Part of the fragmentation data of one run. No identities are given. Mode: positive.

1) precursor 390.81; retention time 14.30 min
strong (>30%): 148.86 278.63 166.66
medium (5-30%): 260.47

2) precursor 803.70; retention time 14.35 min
strong (>30%): 412.97 698.01
medium (5-30%): 722.68 441.67 671.90 688.65 687.74 787.15 745.58 411.69 703.33 592.86 789.73 704.70 783.64 766.86 760.56 770.73
weak (<5%): 782.90 656.50

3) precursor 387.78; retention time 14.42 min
strong (>30%): 343.72
medium (5-30%): 342.70
weak (<5%): 371.44

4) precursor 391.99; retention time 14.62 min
strong (>30%): 278.64 148.89 166.63 260.33
medium (5-30%): 279.68

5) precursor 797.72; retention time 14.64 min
strong (>30%): 798.07 606.82 778.59 639.31 781.51 359.93 765.10 349.62 681.55 589.01 624.31 567.67 775.81 447.77 752.85 788.57
medium (5-30%): 410.08 423.26 679.96 780.32 372.02

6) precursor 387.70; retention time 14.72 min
strong (>30%): 343.71 342.78
medium (5-30%): 341.81
weak (<5%): 354.69

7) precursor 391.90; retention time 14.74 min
strong (>30%): 278.63 148.90 166.68 260.51
medium (5-30%): 259.84

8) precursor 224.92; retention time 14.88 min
strong (>30%): 224.83 206.94
weak (<5%): 207.96

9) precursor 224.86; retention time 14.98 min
strong (>30%): 224.81 206.89
weak (<5%): 207.85

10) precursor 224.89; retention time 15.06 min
strong (>30%): 224.81 206.90

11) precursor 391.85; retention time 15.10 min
strong (>30%): 148.87 278.63 166.69 260.34
weak (<5%): 277.85 112.50

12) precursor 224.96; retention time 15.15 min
strong (>30%): 224.82 206.88

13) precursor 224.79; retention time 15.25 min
strong (>30%): 224.81 206.88

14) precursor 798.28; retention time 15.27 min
strong (>30%): 797.96 761.79 747.25 683.59 582.46 647.15 754.18 373.22 780.11 717.51
medium (5-30%): 657.88 710.14 766.19 495.72 684.70 653.66

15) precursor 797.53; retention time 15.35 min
strong (>30%): 774.82 751.98 776.17 688.97 672.49 674.95 691.95 633.33 470.10 523.25
medium (5-30%): 740.67 772.84 559.83 512.84 394.98 526.15 764.65 657.22 753.23 786.66 797.39

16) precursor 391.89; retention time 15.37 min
strong (>30%): 148.89 278.63 166.67
medium (5-30%): 260.47 259.67 112.42

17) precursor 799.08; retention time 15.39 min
strong (>30%): 799.18 636.30
medium (5-30%): 752.90 638.48 301.20 661.93 270.45 757.41 749.57 601.53 553.14 300.25 735.82 528.96 423.76 414.66 797.46 708.56 379.61 600.06
weak (<5%): 454.04

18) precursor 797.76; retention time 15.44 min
strong (>30%): 770.20 750.91 712.14 737.13 242.89 763.12 754.97 731.03 229.83
medium (5-30%): 665.06 508.92 639.82 747.55 454.19 727.95 752.05 465.76 775.90 554.24
weak (<5%): 717.51

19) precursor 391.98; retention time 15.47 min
strong (>30%): 278.64 148.86 166.69
medium (5-30%): 260.46 259.86 149.82 112.41
weak (<5%): 279.70

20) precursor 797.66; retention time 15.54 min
strong (>30%): 779.31 651.15 735.42 716.89 764.92 742.63 728.06 642.31 608.36 480.08 355.10
medium (5-30%): 783.39 342.10 681.68 732.87 560.94 582.61

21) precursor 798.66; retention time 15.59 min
strong (>30%): 799.06 595.60 268.54 718.17 771.50 631.69
medium (5-30%): 728.62 342.49 497.01 752.06 786.86 753.96 722.07 780.47 790.10 769.52
weak (<5%): 736.95 700.01 789.02 781.13

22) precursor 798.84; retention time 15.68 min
strong (>30%): 711.26 594.43 799.16 626.26 681.11 780.27 712.67 753.24
medium (5-30%): 699.63 788.30 707.41 766.79 780.93 643.99 362.94 514.32 506.14 308.75 588.56 783.08

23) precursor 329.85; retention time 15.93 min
strong (>30%): 311.97
medium (5-30%): 330.02

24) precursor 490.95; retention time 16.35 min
strong (>30%): 378.78 491.03 266.66
medium (5-30%): 401.68 445.92 364.62 472.16 440.43 407.94 473.15 404.36 417.11 370.90 477.41 410.12 445.22 483.02 350.58 419.15 376.17 399.29 279.99

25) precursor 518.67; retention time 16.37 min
strong (>30%): 259.98
medium (5-30%): 501.41 503.26 519.03 406.73 511.57 488.78 298.54 378.19 454.76 472.65 403.73 463.48 390.89

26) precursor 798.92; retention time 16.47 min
strong (>30%): 799.10 780.27 753.05 568.93 697.24 663.92 668.95 295.97 796.97 512.62
medium (5-30%): 756.22 513.74 703.03 524.04 667.06 668.24 779.14 759.52 744.84 768.90 587.30 701.18

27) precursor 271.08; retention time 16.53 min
strong (>30%): 271.09
weak (<5%): 269.28

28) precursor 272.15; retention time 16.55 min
strong (>30%): 272.12
weak (<5%): 270.42

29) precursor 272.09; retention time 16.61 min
strong (>30%): 272.11 271.13

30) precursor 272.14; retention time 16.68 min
strong (>30%): 272.10
medium (5-30%): 271.10

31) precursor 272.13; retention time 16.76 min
strong (>30%): 272.10
medium (5-30%): 271.09

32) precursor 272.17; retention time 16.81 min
strong (>30%): 272.12
medium (5-30%): 271.09

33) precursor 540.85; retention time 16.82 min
strong (>30%): 270.02 271.00
medium (5-30%): 400.83 272.13 304.85 470.54 540.99 465.56 445.79 514.99 388.05 539.32 499.85
weak (<5%): 486.65 390.03 233.92 522.99

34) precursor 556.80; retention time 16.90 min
strong (>30%): 286.01 270.01 272.15 271.06
medium (5-30%): 286.97

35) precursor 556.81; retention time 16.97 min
strong (>30%): 285.99 272.08 271.04
medium (5-30%): 270.04 287.00 556.78

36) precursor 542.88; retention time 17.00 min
strong (>30%): 272.13 270.99 270.10
medium (5-30%): 273.11 441.26 542.99 456.03 488.59 387.96

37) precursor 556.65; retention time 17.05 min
strong (>30%): 285.93 270.08 271.02 287.00
medium (5-30%): 271.96 540.03 473.01 449.38 403.76 297.23 448.58
weak (<5%): 269.36

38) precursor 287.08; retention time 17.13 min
strong (>30%): 286.01
medium (5-30%): 287.05

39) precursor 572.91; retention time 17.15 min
strong (>30%): 286.01
medium (5-30%): 288.06 287.08

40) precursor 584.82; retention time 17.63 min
strong (>30%): 298.07 584.81 297.10
medium (5-30%): 288.25 296.08 551.78 545.53 401.40 454.78 540.00 289.49 570.79 329.89 566.73 484.40 555.69 418.93 561.74 568.80
weak (<5%): 413.91 515.88

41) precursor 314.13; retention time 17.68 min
strong (>30%): 314.05
weak (<5%): 297.24 296.30

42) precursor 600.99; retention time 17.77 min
strong (>30%): 600.79 528.30
medium (5-30%): 568.88 502.68 559.11 519.45
weak (<5%): 545.03 536.47 544.14

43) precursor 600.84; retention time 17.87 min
strong (>30%): 601.08
medium (5-30%): 499.35 275.41 474.45 406.00
weak (<5%): 514.15 572.92

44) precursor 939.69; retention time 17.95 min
strong (>30%): 910.12 884.27 637.13 658.80 921.24 680.35
medium (5-30%): 870.74 815.27 939.34

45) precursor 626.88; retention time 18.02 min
strong (>30%): 627.23
medium (5-30%): 581.66 339.78 546.40 272.56 614.19 609.10

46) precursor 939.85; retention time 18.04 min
strong (>30%): 854.35
medium (5-30%): 895.80 815.55 840.93 466.87 708.21 855.50 644.79 514.89

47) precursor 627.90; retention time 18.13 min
strong (>30%): 628.12 314.00 341.57 609.79
medium (5-30%): 599.55 572.75 298.18 325.98

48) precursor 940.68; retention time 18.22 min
strong (>30%): 727.34 768.16 897.44 580.26 352.30 626.73 899.31 549.27
medium (5-30%): 893.87 812.06 940.53 666.33 606.76 766.96 923.62 567.26 875.32 753.78
weak (<5%): 765.71

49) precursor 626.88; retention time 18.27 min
strong (>30%): 627.07
medium (5-30%): 534.70 374.67 456.93 607.94 611.93 438.70 609.11 577.82
weak (<5%): 470.30

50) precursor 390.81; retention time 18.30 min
strong (>30%): 148.87 278.68 166.64
medium (5-30%): 260.35 278.01
weak (<5%): 112.42

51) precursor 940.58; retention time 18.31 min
strong (>30%): 626.77 922.98 742.71 902.71 872.53
medium (5-30%): 938.75 854.05 940.75 881.83 772.01 867.93 522.14 920.76 827.35 796.77 924.39 828.97 821.10 549.50 712.10
weak (<5%): 746.20

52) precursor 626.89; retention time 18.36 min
strong (>30%): 627.07 609.19
medium (5-30%): 487.08 486.01 612.89 498.01 270.06 409.02 438.45
weak (<5%): 523.47

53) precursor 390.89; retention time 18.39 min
strong (>30%): 148.84 278.64 166.66
medium (5-30%): 260.36

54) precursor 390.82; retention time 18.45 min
strong (>30%): 148.86 278.60 166.63
medium (5-30%): 260.36
weak (<5%): 112.62

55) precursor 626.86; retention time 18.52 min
strong (>30%): 627.11
medium (5-30%): 495.35 608.98 430.43 369.47 531.50 313.03 392.52 437.95 492.26 404.98 608.09 414.51
weak (<5%): 585.60 509.85 603.59

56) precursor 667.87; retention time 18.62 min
strong (>30%): 611.22 506.99 668.07 644.94
medium (5-30%): 653.60

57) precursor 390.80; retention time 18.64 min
strong (>30%): 148.86 278.63 166.69
medium (5-30%): 260.39 112.56

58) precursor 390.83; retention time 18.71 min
strong (>30%): 148.86 278.61 166.63
medium (5-30%): 260.29
weak (<5%): 162.87

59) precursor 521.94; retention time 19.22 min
strong (>30%): 358.74
medium (5-30%): 504.45 358.00 188.43 340.77

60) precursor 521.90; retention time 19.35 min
strong (>30%): 358.68
medium (5-30%): 504.49 357.83 486.64 340.51
weak (<5%): 188.45 521.97 170.56

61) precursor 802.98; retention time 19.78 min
strong (>30%): 803.21 688.59 412.61 622.92 728.96 464.45 674.18 785.14
medium (5-30%): 633.10 783.77 708.58 659.46 738.76 552.64 589.95 685.70 524.09 474.64 729.84 661.66
weak (<5%): 775.32

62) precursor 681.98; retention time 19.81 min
strong (>30%): 682.34
medium (5-30%): 664.42 355.92 222.58 589.94 340.09 536.34
weak (<5%): 390.93 623.80 552.71 550.88

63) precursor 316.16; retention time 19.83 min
strong (>30%): 316.11
medium (5-30%): 315.13

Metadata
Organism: Pseudomonas aeruginosa
Mass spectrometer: LCQ Advantage
This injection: strain: PA14; treatment: taurolithocholic acid (TLCA)
Title: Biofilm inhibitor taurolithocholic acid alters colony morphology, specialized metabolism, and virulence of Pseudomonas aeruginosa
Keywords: Bile acids, biofilms, taurolithocholic acid
Accession: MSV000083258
